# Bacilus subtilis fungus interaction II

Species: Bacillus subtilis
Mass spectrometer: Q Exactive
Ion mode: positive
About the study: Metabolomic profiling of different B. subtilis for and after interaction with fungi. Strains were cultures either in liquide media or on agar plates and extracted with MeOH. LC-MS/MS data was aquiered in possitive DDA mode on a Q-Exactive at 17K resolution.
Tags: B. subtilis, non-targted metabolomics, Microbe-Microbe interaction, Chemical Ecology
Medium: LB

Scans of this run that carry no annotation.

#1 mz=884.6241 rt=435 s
> 254.1548(22)
> 256.1721(52)
> 282.1494(77)
> 302.1729(23)
> 310.1444(53)
> 328.1550(83)
> 374.1590(103)
> 712.4761(77)
> 824.5992(160)
> 884.6232(999)

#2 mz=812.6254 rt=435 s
> 189.0911(91)
> 207.1020(241)
> 217.0864(99)
> 233.0804(155)
> 235.0965(195)
> 251.0916(81)
> 261.0757(137)
> 279.0865(383)
> 297.0967(999)
> 353.1604(328)

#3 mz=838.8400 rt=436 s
> 90.9767(244)
> 158.9643(467)
> 226.9518(999)
> 294.9400(38)
> 362.9280(189)
> 430.9147(178)
> 649.9568(23)
> 653.2978(24)
> 664.0900(23)

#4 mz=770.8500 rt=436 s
> 90.9767(345)
> 158.9642(449)
> 226.9519(999)
> 294.9377(42)
> 362.9276(270)
> 372.8334(23)
> 430.9137(95)
> 558.0030(22)

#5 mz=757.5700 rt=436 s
> 202.9509(33)
> 319.1249(116)
> 320.1082(49)
> 358.2361(47)
> 431.2523(217)
> 432.2339(128)
> 514.0818(37)
> 515.3791(232)
> 645.4437(81)
> 757.5696(999)

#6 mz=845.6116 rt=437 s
> 189.0913(108)
> 207.1015(132)
> 233.0805(125)
> 235.0970(97)
> 279.0865(249)
> 297.0960(171)
> 561.3392(119)
> 673.4636(133)
> 785.5921(156)
> 845.6117(999)

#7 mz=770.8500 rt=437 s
> 90.9767(252)
> 158.9642(429)
> 226.9519(999)
> 294.9383(29)
> 362.9275(223)
> 430.9148(107)

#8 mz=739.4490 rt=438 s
> 85.0286(23)
> 97.0283(41)
> 127.0394(23)
> 176.9924(56)
> 198.9744(999)
> 216.9850(51)
> 299.2564(50)
> 483.2931(116)
> 497.3078(62)

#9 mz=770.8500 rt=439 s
> 90.9767(412)
> 158.9642(539)
> 226.9296(40)
> 226.9519(999)
> 294.9386(29)
> 362.9273(260)
> 421.6755(26)
> 430.9127(79)
> 531.2003(23)

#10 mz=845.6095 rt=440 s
> 205.0869(42)
> 207.1021(73)
> 233.0810(145)
> 261.0766(128)
> 279.0864(268)
> 297.0959(169)
> 561.3402(44)
> 673.4670(37)
> 785.5961(77)
> 845.6119(999)

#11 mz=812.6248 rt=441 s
> 187.0761(43)
> 189.0903(44)
> 207.1009(63)
> 233.0813(291)
> 251.0913(203)
> 261.0757(164)
> 279.0861(788)
> 297.0965(999)
> 353.1603(321)
> 409.2211(136)

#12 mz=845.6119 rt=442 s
> 187.0757(112)
> 189.0907(138)
> 205.0858(162)
> 233.0809(451)
> 251.0916(334)
> 261.0760(383)
> 279.0864(724)
> 297.0964(466)
> 561.3400(110)
> 845.6117(999)

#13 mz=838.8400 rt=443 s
> 90.9767(258)
> 158.9646(387)
> 226.9520(999)
> 281.1832(22)
> 294.9380(31)
> 362.9270(174)
> 430.9164(228)
> 533.3166(22)
> 683.7224(21)
> 761.8737(20)

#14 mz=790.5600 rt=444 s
> 189.0911(60)
> 207.1018(55)
> 233.0828(90)
> 251.0920(77)
> 279.0861(288)
> 280.0901(118)
> 297.0979(80)
> 722.4722(54)
> 730.5309(55)
> 790.5651(999)

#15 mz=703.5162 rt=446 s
> 176.9924(7)
> 195.0030(118)
> 226.9524(7)
> 349.1274(9)
> 367.1374(17)
> 461.2519(17)
> 479.2616(98)
> 509.4583(8)
> 591.3875(246)
> 703.5129(999)

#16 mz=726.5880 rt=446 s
> 163.0757(153)
> 181.0498(404)
> 198.9740(195)
> 207.0653(102)
> 209.0809(201)
> 235.0603(103)
> 253.0707(999)
> 271.0816(100)
> 309.1324(281)
> 327.1437(146)

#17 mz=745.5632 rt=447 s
> 78.9161(19)
> 116.9245(21)
> 195.0036(194)
> 405.4099(21)
> 409.1852(79)
> 459.1819(21)
> 521.3110(120)
> 633.4365(231)
> 667.2861(20)
> 745.5598(999)

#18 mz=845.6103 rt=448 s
> 167.9802(86)
> 187.0743(91)
> 205.0862(217)
> 233.0816(322)
> 251.0912(289)
> 261.0758(232)
> 279.0857(541)
> 297.0964(620)
> 709.4508(97)
> 845.6144(999)

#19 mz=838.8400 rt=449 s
> 90.9766(290)
> 158.9643(438)
> 183.9437(20)
> 226.9518(999)
> 292.0330(21)
> 362.9265(213)
> 430.9127(254)
> 471.5134(23)
> 759.6432(22)

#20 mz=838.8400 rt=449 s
> 90.9768(310)
> 158.9645(398)
> 226.9517(999)
> 362.9268(194)
> 415.4828(22)
> 430.9152(130)

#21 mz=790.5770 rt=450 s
> 405.1505(39)
> 548.3967(56)
> 666.7311(37)
> 678.4539(127)
> 696.6190(34)
> 722.4689(195)
> 790.5773(999)

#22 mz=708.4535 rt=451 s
> 124.9372(46)
> 167.9798(216)
> 168.8881(26)
> 185.9909(42)
> 439.2027(53)
> 495.2661(231)
> 551.3286(140)
> 607.3892(144)
> 663.4537(51)
> 708.4556(999)

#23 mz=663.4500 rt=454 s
> 327.0778(216)
> 383.1412(363)
> 439.2036(550)
> 495.2663(999)
> 551.3290(584)
> 607.3919(338)
> 663.4537(79)

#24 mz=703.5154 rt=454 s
> 195.0032(148)
> 226.9529(9)
> 479.2621(45)
> 509.4568(15)
> 591.3881(127)
> 703.5134(999)

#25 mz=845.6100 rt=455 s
> 205.0853(91)
> 233.0811(253)
> 251.0918(238)
> 261.0767(110)
> 279.0862(637)
> 297.0961(415)
> 390.9388(61)
> 709.4595(220)
> 785.5748(57)
> 845.6122(999)

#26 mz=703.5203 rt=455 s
> 95.0856(22)
> 109.1014(9)
> 176.9930(10)
> 195.0032(431)
> 226.9516(24)
> 479.2623(59)
> 509.4545(42)
> 591.3870(150)
> 703.5138(999)

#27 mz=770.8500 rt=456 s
> 90.9767(384)
> 158.9643(507)
> 226.9520(999)
> 362.9277(178)
> 430.9163(94)
> 502.2505(24)

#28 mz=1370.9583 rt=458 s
> 327.0782(84)
> 383.1404(230)
> 439.2034(560)
> 495.2665(999)
> 551.3289(402)
> 607.3926(503)
> 663.4545(750)
> 708.5273(95)

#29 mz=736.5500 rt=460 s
> 124.9377(393)
> 167.9799(999)
> 176.9926(109)
> 185.9906(304)
> 315.2271(174)
> 401.2074(409)
> 423.1894(180)
> 429.2380(198)
> 466.2305(269)
> 520.4368(109)

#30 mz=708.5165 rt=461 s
> 124.9375(63)
> 167.9798(152)
> 185.9901(53)
> 327.0778(106)
> 383.1412(277)
> 439.2037(519)
> 495.2662(999)
> 551.3288(559)
> 607.3920(679)
> 663.4542(425)

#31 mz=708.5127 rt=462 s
> 124.9376(373)
> 167.9799(999)
> 185.9905(294)
> 387.1909(187)
> 401.2075(173)
> 439.2035(318)
> 495.2659(528)
> 551.3295(342)
> 607.3920(468)
> 663.4535(289)

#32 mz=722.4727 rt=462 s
> 124.9376(123)
> 167.9798(306)
> 185.9905(98)
> 301.2105(41)
> 401.2068(99)
> 415.2222(54)
> 423.1898(51)
> 466.2314(69)
> 679.4275(44)
> 722.4714(999)
